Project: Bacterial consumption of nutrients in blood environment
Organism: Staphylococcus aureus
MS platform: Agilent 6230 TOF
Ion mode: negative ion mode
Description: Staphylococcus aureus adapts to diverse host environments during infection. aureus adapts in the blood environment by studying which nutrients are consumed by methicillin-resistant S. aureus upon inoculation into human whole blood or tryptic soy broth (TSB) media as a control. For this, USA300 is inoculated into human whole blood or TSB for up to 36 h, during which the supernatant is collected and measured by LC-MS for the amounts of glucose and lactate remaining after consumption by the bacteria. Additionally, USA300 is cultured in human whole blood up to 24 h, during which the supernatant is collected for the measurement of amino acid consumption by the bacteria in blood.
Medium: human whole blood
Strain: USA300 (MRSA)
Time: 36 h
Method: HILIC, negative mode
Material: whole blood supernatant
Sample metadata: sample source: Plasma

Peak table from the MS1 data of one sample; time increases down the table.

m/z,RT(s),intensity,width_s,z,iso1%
458.880,1384,6.5e3,19,-,-
322.920,1386,7.2e3,20,-,-
440.874,1387,1.3e4,18,-,-
354.912,1388,1.1e4,49,-,-
359.912,1388,1.0e4,23,-,-
444.877,1388,9.3e3,53,-,-
211.965,1389,1.2e4,20,-,-
452.870,1389,8.4e3,7,-,-
324.917,1389,6.7e3,37,-,-
301.915,1389,6.6e3,27,-,-
484.872,1390,1.0e4,108,-,-
422.856,1391,1.1e4,39,-,-
367.882,1391,9.2e3,29,-,-
268.907,1391,7.4e3,7,-,-
429.893,1391,6.7e3,11,-,-
266.967,1392,8.0e3,20,-,-
414.891,1393,9.0e3,6,-,-
157.003,1394,7.5e3,46,-,-
212.950,1395,1.6e4,21,-,-
338.898,1395,8.1e3,22,-,-
460.858,1395,6.9e3,4,-,-
252.919,1396,1.0e4,10,-,-
552.864,1396,8.1e3,7,-,-
290.926,1397,1.0e4,6,-,-
1038.003,1397,9.8e3,50,-,-
343.993,1398,6.5e3,50,-,-
289.932,1399,1.1e4,20,-,-
420.860,1399,1.0e4,28,-,-
552.856,1399,8.0e3,18,-,-
322.918,1399,7.3e3,36,-,-
414.887,1400,7.4e3,8,-,-
1022.564,1402,9.0e3,11,-,-
268.903,1402,8.2e3,40,-,-
206.962,1402,7.7e3,18,-,-
409.896,1402,6.8e3,20,-,-
482.831,1403,7.0e3,48,-,-
1021.648,1404,1.3e4,8,-,-
367.879,1405,8.8e3,11,-,-
476.849,1405,6.5e3,24,-,-
429.899,1405,6.5e3,20,-,-
274.940,1406,2.0e4,25,-,-
190.936,1406,7.3e3,10,-,-
336.913,1407,1.1e4,22,-,-
342.924,1407,8.5e3,8,-,-
388.884,1407,7.7e3,19,-,-
360.904,1409,1.3e4,26,-,-
352.918,1410,1.1e4,21,-,-
257.932,1410,1.0e4,13,-,-
552.864,1411,9.1e3,19,-,-
582.851,1413,1.0e4,14,-,-
295.909,1414,6.4e3,35,-,-
285.916,1415,8.4e3,7,-,-
380.896,1415,8.0e3,35,-,-
454.871,1416,1.4e4,10,-,-
452.863,1416,8.5e3,10,-,-
424.880,1416,7.5e3,15,-,-
268.907,1416,6.7e3,6,-,-
111.886,1418,1.1e4,7,-,-
274.942,1419,2.1e4,19,-,-
532.840,1419,9.3e3,82,-,-
268.903,1419,8.3e3,5,-,-
246.940,1420,7.3e3,44,-,-
1021.670,1421,1.3e4,8,-,-
342.991,1423,2.4e4,65,-,-
290.930,1423,1.2e4,7,-,-
500.851,1423,7.7e3,78,-,-
437.877,1423,7.3e3,29,-,-
377.897,1423,7.3e3,37,-,-
379.898,1423,7.1e3,9,-,-
443.889,1426,6.6e3,51,-,-
552.856,1427,8.1e3,5,-,-
206.962,1427,7.5e3,16,-,-
268.905,1427,7.4e3,7,-,-
157.004,1427,7.3e3,11,-,-
367.886,1429,7.4e3,7,-,-
377.902,1434,6.4e3,11,-,-
